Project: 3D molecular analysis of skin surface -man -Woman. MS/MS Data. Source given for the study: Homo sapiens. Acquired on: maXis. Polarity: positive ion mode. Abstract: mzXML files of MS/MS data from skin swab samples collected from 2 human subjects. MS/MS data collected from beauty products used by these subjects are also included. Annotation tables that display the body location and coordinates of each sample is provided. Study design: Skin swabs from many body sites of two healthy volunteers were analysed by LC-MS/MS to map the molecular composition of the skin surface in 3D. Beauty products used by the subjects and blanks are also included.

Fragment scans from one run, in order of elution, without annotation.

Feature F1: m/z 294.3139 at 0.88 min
124.1135	71
141.1078	58
142.1161	64
153.9073	56
157.0830	65
160.1327	100
162.1376	43
191.0769	73
223.2254	32
235.0486	19
236.0486	62
250.0454	58
251.0235	67
252.0143	53
252.9754	47
261.0675	69
272.8773	45
273.2159	48
279.2341	69
292.2217	36

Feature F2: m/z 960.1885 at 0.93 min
627.9642	47
689.3392	80
697.2024	67
736.2260	56
796.2737	100
808.7524	73
811.3289	51
830.0410	85
840.2928	80
843.4448	62
865.5627	56
865.9725	50
874.3005	82
876.1724	61
891.0228	74
894.3755	52
916.8157	51
919.4744	77
922.3484	50
932.1936	54
933.3117	62
946.4625	54

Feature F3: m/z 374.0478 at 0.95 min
135.0019	50
217.1554	68
257.0964	33
275.9060	51
280.2373	59
281.2491	59
287.2569	59
294.2216	73
304.2608	66
321.2471	70
322.0178	66
322.2678	66
327.2480	64
329.9385	60
331.0960	18
336.0306	55
342.2632	59
342.6903	57
345.0885	59
348.9579	55
353.9448	55
358.2776	100

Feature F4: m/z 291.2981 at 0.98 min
140.1051	29
142.1210	100
157.0780	27
158.9337	42
160.1309	73
174.1088	32
179.0658	40
214.8921	45
271.0234	29
273.2156	30
274.1770	40
274.2198	30
276.0283	29
277.1368	22
289.2059	27
289.6933	8

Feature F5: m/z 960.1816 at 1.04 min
541.9534	28
609.7842	25
639.8959	85
668.2416	44
778.2361	100
795.4140	26
800.9001	66
801.5252	21
801.7280	84
802.3760	30
809.7419	18
820.4094	44
827.6113	66
854.9644	62
876.8016	74
885.5663	59
886.9819	39
905.6377	48
921.9909	16
923.0605	18
933.3957	69
957.9703	64

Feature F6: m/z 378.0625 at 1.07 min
173.0496	24
187.9325	18
250.0848	25
261.9939	36
263.2353	100
268.2691	33
275.2420	48
285.2336	30
288.9182	29
305.0420	37
306.0436	41
328.2708	40
331.9254	47
333.3551	40
334.9081	58
335.1739	47
340.2745	52
341.9501	39
348.2259	17
353.9371	40
354.9485	24
360.2648	43

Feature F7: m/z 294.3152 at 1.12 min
117.9630	100
130.9958	60
142.1213	75
160.1319	60
160.9543	85
162.0669	56
176.0781	11
176.9504	56
180.0445	91
204.9475	62
211.1432	65
232.8362	65
233.1885	98
236.0440	96
237.1151	65
255.8697	69
274.2265	58
275.0079	56

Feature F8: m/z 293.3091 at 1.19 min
118.0345	35
157.0805	37
160.1353	100
161.0629	11
161.1386	37
179.0714	38
180.0686	34
206.0342	35
233.0336	32
236.0379	22
258.9661	41
264.0723	28
273.2113	26
291.2261	10

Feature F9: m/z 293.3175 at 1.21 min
158.1254	18
160.1313	100
161.9631	9
179.0609	17
201.9310	22
205.0302	13
207.9981	20
222.9729	17
229.9852	14
236.0381	12
272.8742	22
273.2181	33
289.2433	12

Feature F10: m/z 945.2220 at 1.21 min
158.1722	15
672.8797	14
759.3928	28
764.0108	70
768.7090	40
773.2501	100
790.7480	70
818.8900	46
821.6879	44
857.8013	55
889.5807	33
894.5248	31
898.5222	59
900.0137	17
904.3763	70
922.0408	34
924.6707	40
934.3032	67
941.4810	14

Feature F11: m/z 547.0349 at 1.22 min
408.3452	32
409.3429	22
419.8596	41
433.8476	42
442.8451	25
449.9071	21
451.8524	30
453.9591	21
475.3544	28
484.3938	25
492.3741	46
497.2291	46
499.2498	29
505.8737	26
507.3870	37
510.8842	26
514.8907	100
520.8756	24
523.9452	30
526.8547	37
532.9002	28
533.4009	27

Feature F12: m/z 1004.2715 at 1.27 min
455.6516	34
487.9994	31
525.8455	28
534.7476	20
547.5308	18
548.6534	37
636.0970	22
696.8239	22
790.0033	22
794.7133	16
809.5670	23
876.3958	20
895.9943	20
921.3936	24
943.9932	100
944.9723	37
945.0760	28
945.9833	24
947.0192	20
951.9483	21
965.0192	25
965.8908	26

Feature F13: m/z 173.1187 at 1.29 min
90.9762	58
106.9976	49
108.9866	38
116.1054	48
116.9756	53
130.9684	47
131.0208	13
131.9974	40
137.1305	35
144.9578	48
148.9835	38
154.9631	54
157.0979	12
158.0010	100

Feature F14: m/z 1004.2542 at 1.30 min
604.4510	31
700.9689	20
771.7952	56
774.1406	38
778.8920	18
839.7276	47
852.4538	30
865.6270	26
867.2023	28
875.0889	28
877.0087	17
899.0046	28
914.8106	23
923.0493	26
932.9833	51
943.6305	28
943.9908	100
944.6147	19
944.9780	36
945.0204	38
945.9720	25
971.1790	17

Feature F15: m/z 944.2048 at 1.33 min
417.4615	86
430.7737	43
568.5819	41
573.7935	79
614.7228	79
669.1376	19
700.8005	71
740.4809	76
742.9897	52
783.8420	97
793.9287	48
803.2565	86
815.2384	34
844.5721	88
847.1818	53
860.3143	83
870.3635	98
875.0185	43
875.6248	100
922.0251	47
924.0170	53

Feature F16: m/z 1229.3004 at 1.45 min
107.9670	60
760.9225	53
760.9609	90
873.0006	81
927.6853	81
943.9848	55
944.9876	57
947.3010	24
959.9393	48
961.4316	55
983.9625	43
984.9681	57
1040.2019	74
1096.9723	76
1097.9714	26
1112.2048	26
1119.1561	100
1119.9084	12
1120.8873	12
1121.8868	21
1224.8345	40

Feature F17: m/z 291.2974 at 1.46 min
112.1098	41
113.9862	10
140.1004	41
158.1195	36
160.1310	100
161.0552	24
161.1941	7
174.1823	20
229.9458	52
235.9492	30
243.9466	27
250.9509	47
252.9753	29
253.7512	15
261.1253	42
270.8859	43
273.0941	37
273.2296	52
288.8033	17
289.1257	49

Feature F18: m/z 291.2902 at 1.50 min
108.0209	44
140.1045	53
151.0110	57
157.0782	63
160.1314	100
161.0580	34
179.0689	30
180.0767	53
203.0069	43
207.0494	34
222.9611	31
223.1186	37
240.8833	41
243.0621	56
249.1736	44
272.0434	46
274.2136	30
283.0742	51
289.0980	59
289.2042	42

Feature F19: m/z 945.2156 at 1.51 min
157.0855	69
247.9125	58
370.8861	73
466.8428	84
527.9100	45
543.3956	81
571.0137	82
580.0587	45
593.7571	76
602.8528	61
608.1255	61
635.9420	58
697.9856	52
744.8837	58
745.8181	100
782.3499	79
832.1232	85
839.2552	69
840.2585	56
875.9900	89
885.2892	87
910.9517	52

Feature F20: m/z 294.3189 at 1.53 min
160.1334	100
161.1361	58
209.9596	26
226.8668	44
233.9944	47
235.0578	48
246.9204	37
254.8682	38
264.8553	58
268.9411	30
272.8938	34
274.2134	34
285.2743	27

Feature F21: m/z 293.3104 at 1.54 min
101.0583	11
116.0883	11
116.1033	12
135.1107	10
140.1075	13
142.1212	10
157.0805	13
160.1309	100
161.0571	26
161.1285	12
206.0513	15
213.0063	13
235.0423	12
236.0379	16
248.9065	14
254.0113	9
272.9102	14
273.2177	23
274.2050	11
276.1176	8
277.1766	12
291.1548	8

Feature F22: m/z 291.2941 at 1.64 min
133.0624	39
140.1028	100
160.1374	50
161.0553	38
177.0562	42
179.0753	40
179.1805	36
230.8972	30
233.1581	31
235.0557	56
247.0328	47
271.0496	31
273.2198	66
274.2221	44
289.1382	52
289.2126	39

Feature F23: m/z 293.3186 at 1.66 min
127.9733	85
130.9981	65
134.1111	69
140.1035	69
142.1213	59
157.0880	100
158.1146	72
160.1343	83
179.0769	74
216.8947	89
219.1745	96
228.9574	69
234.0005	76
243.1767	89
248.9662	91
249.0321	83
250.9763	82
251.8628	74
265.0172	61
273.2160	72
283.9350	74
291.2257	65

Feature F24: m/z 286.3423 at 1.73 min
139.1460	58
149.1318	82
219.2187	77
225.0007	67
243.2264	100
255.7934	22
255.8316	38

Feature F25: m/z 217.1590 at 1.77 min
111.9624	94
114.9975	63
145.9945	63
146.1244	87
154.8665	87
157.0929	89
158.0820	52
169.9906	70
175.9883	76
176.9371	89
194.0033	100
194.9411	61
198.9787	56
208.9401	54

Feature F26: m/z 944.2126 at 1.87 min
214.2366	22
420.2064	59
467.7808	38
489.3900	56
576.9678	75
600.3206	100
692.8444	14
739.8050	44
783.3693	83
796.8642	83
828.8729	80
860.0350	45
864.5396	39
922.0050	34
928.3654	36
929.5237	34
930.5612	38

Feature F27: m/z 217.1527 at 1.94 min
113.9736	65
120.9466	35
130.0094	100
143.9990	86
154.9905	75
157.0796	79
159.0844	68
160.1376	77
173.0395	12
177.9047	14
183.9852	98
192.9961	58
194.9457	68
198.9593	54
215.0907	86
217.1498	35

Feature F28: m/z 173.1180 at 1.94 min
125.9848	29
131.9289	37
131.9975	32
135.1131	30
158.0021	100
158.1172	14
159.9262	23

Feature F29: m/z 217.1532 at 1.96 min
113.9651	85
125.9847	80
130.0026	69
133.9292	35
156.9659	40
157.0756	60
161.1336	82
174.9842	72
176.9425	74
176.9796	66
192.0105	77
199.9595	51
200.9962	18
207.0522	46
209.1273	100
215.0439	45
215.0876	49
215.1314	25
215.1518	58

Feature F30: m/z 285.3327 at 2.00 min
117.0894	41
122.0958	73
151.0012	34
154.0975	84
157.1230	95
193.9923	79
225.1052	63
241.9063	68
243.0309	100
253.9479	71
261.0644	54
267.2244	95

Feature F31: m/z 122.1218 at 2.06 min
94.5036	68
102.0327	64
106.0018	100

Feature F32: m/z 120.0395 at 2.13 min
102.0288	45
111.0382	100
112.0889	39
113.0050	39
118.0831	34

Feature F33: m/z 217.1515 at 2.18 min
152.9708	100
167.9888	85
194.9467	42
215.1284	75

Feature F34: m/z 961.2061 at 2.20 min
698.8691	88
707.1461	56
780.9762	94
804.2552	100
806.3725	54
816.0854	77
827.8074	77
849.1813	54
853.4888	79
866.4121	73
887.7835	71
905.7470	63
912.2675	71
929.7840	58
957.5251	38
958.0116	21
958.9664	38

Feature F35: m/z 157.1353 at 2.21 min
95.9716	83
97.9729	100
98.9770	81
106.9956	49
138.0872	74
139.9569	87
146.9916	32
155.0474	77

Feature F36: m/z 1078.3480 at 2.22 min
157.0812	100
157.1105	26
158.0846	21
375.8724	17
446.9619	21
812.3495	24
823.2624	12
907.3701	19
928.7526	18
981.6801	17
998.8665	25
1004.1807	25
1054.1481	17

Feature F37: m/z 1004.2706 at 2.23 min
220.9424	21
406.1648	30
456.9822	16
536.0876	27
599.8181	17
636.6898	15
707.7173	22
816.9095	22
823.8448	18
847.3962	18
895.1375	11
919.1006	14
925.9474	8
943.9932	100
944.1259	19
944.9953	21
945.8629	8
946.0037	21
1000.8167	14

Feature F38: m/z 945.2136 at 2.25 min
165.9706	12
223.8114	21
717.2767	44
724.0064	48
804.3000	25
810.3602	100
816.8013	39
825.8275	31
831.8075	30
846.8054	38
852.7271	22
853.9476	30
854.1628	43
858.6227	58
865.3111	58
872.8775	31
880.5300	47
890.1560	52
894.5422	60
919.3478	81
928.0917	44
933.2449	51

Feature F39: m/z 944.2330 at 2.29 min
136.0072	62
172.0515	74
228.9725	62
412.9818	49
433.0645	61
461.1770	66
481.6825	100
487.9339	43
498.8630	51
643.8992	98
752.8875	52
779.8144	72
794.8934	48
796.0101	57
803.3469	69
809.0300	46
817.6206	64
838.9556	95
859.8185	59
865.3757	67
922.5602	29
929.3168	61

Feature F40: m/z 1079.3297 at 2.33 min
154.0976	18
157.0828	100
158.0858	9
315.9383	10
686.8712	12
716.5474	17
865.0484	12
870.8338	14
880.7787	11
922.0169	13
940.7550	10
944.9765	9
1030.5809	8
1036.0107	13
1038.2534	9

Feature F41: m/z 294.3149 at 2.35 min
97.0996	36
102.0868	26
151.1455	20
160.1298	100
160.1603	20
216.7952	38
216.9680	23
229.9611	23
241.2106	30
250.0946	25
250.9827	34
284.8612	23

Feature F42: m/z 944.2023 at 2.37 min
200.8665	37
290.9513	100
537.7245	37
561.9031	47
642.8699	61
727.3244	62
743.5270	83
766.5482	67
784.6725	44
788.8581	69
810.7344	22
822.2640	48
832.5655	25
837.8267	52
931.4106	44

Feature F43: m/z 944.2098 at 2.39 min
448.8949	42
483.8641	66
490.9272	69
511.8426	55
520.8167	64
673.8194	51
756.8674	60
790.8600	56
809.4377	100
859.9764	42
864.6212	49
883.5672	89
899.0949	45
911.6968	20
915.6541	20

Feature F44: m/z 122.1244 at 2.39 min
77.9130	15
106.0587	100
108.0726	93

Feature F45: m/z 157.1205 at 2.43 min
106.9936	100
116.9710	51
117.0680	19
124.9996	57
128.0658	67
139.1062	56
141.0915	67
141.9611	64
145.9947	90
155.0475	87
155.1243	84

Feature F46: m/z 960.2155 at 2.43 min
118.9658	82
236.9530	35
319.9330	73
510.7765	100
518.9161	55
526.9189	88
526.9555	78
542.8303	73
665.1453	41
690.7563	76
709.2750	65
724.7621	16
737.6473	69
753.8602	47
802.8625	43
813.2294	76
826.8349	49
829.7725	43
830.4948	10
845.5562	20
877.0628	39

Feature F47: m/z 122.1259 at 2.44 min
106.0633	92
120.0089	100
120.0708	39

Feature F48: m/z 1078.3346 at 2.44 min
156.0500	24
157.0837	100
158.0897	20
237.9464	14
513.4645	14
554.8700	17
624.6637	10
652.5975	12
861.3425	13
861.8682	14
863.5687	20
885.1064	8
933.7504	11
943.9984	10
947.0145	12
993.0593	19
1028.0214	9
1070.0089	8

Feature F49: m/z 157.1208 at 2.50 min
112.9521	77
116.9754	64
138.0522	100
141.9506	42
155.0995	40

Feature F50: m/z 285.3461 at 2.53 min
177.1120	80
195.1719	38
201.0668	57
217.1058	89
224.0021	71
224.9978	64
228.9786	48
229.2195	21
242.9814	86
248.0222	70
259.8732	48
265.1146	98
265.2498	77
267.2212	57
271.2202	100
282.2680	32

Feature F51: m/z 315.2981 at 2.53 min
157.0831	96
200.0102	93
230.8853	93
248.0724	100
248.1539	22
272.0171	100
273.1241	98
298.7336	13
313.2138	89

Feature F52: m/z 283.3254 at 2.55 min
114.0926	85
123.1159	100
171.1393	70
173.0080	49
193.9951	72
199.1136	45
240.9912	70
241.2597	87
243.2388	58
247.2238	53
265.2505	77
281.1659	79

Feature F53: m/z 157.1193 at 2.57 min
97.9740	95
100.8904	11
111.1157	85
113.9524	36
116.9784	89
134.9813	93
141.9530	100
146.9821	67
155.1119	58

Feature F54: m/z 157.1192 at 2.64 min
106.9872	58
113.9779	14
116.9819	78
117.0701	33
117.9393	56
118.9310	49
135.9446	83
141.9562	100
153.9519	92
155.1193	56

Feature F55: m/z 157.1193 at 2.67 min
97.0603	57
106.9935	51
107.9899	33
112.0362	43
113.9354	100
116.9754	42
133.0281	65
140.0322	54
141.9577	68

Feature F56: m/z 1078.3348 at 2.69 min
157.0834	100
158.0846	11
339.8494	7
351.9976	9
632.4899	13
632.7852	8
756.9111	8
800.9916	10
816.9155	5
847.9352	9
853.2679	10
886.4798	7
889.3611	8
890.7917	7
893.9298	6
930.2755	6
939.6809	7
941.7618	6
944.0007	9
949.8203	7
972.3023	6
1068.6290	7

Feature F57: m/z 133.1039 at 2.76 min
92.8993	25
109.0303	46
109.0822	16
113.9606	100
114.0904	71
121.0866	57

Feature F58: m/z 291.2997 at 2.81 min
112.1079	67
140.1100	72
142.1261	56
143.9942	49
157.0871	49
160.1288	43
161.0605	66
165.9681	75
196.0847	51
242.9536	54
250.9733	65
254.2462	25
273.2217	96
274.2366	78
289.1251	39
289.2166	59
289.2852	100

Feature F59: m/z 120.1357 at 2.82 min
99.9454	23
102.0127	100
102.9634	64
118.0906	61

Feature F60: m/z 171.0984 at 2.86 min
100.9884	76
110.0079	76
117.9285	78
118.9614	55
131.9701	100
134.9420	33
138.8951	92
144.9173	90
150.0103	84
151.9661	55
169.1178	25

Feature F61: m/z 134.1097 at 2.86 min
93.0970	100
107.0780	20
116.1055	71
131.9518	80

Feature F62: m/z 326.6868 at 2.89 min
177.0142	7
191.0579	28
194.0285	23
267.2738	34
267.7616	14
268.2697	6
285.2743	100
286.2903	30
300.9698	35
301.9094	17
303.2765	4

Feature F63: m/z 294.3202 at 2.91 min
107.9651	25
117.0895	22
133.9661	32
141.1104	32
143.1217	38
160.1320	100
168.9781	23
227.9532	25
237.2196	34
242.9350	32
265.0143	24
272.8842	27
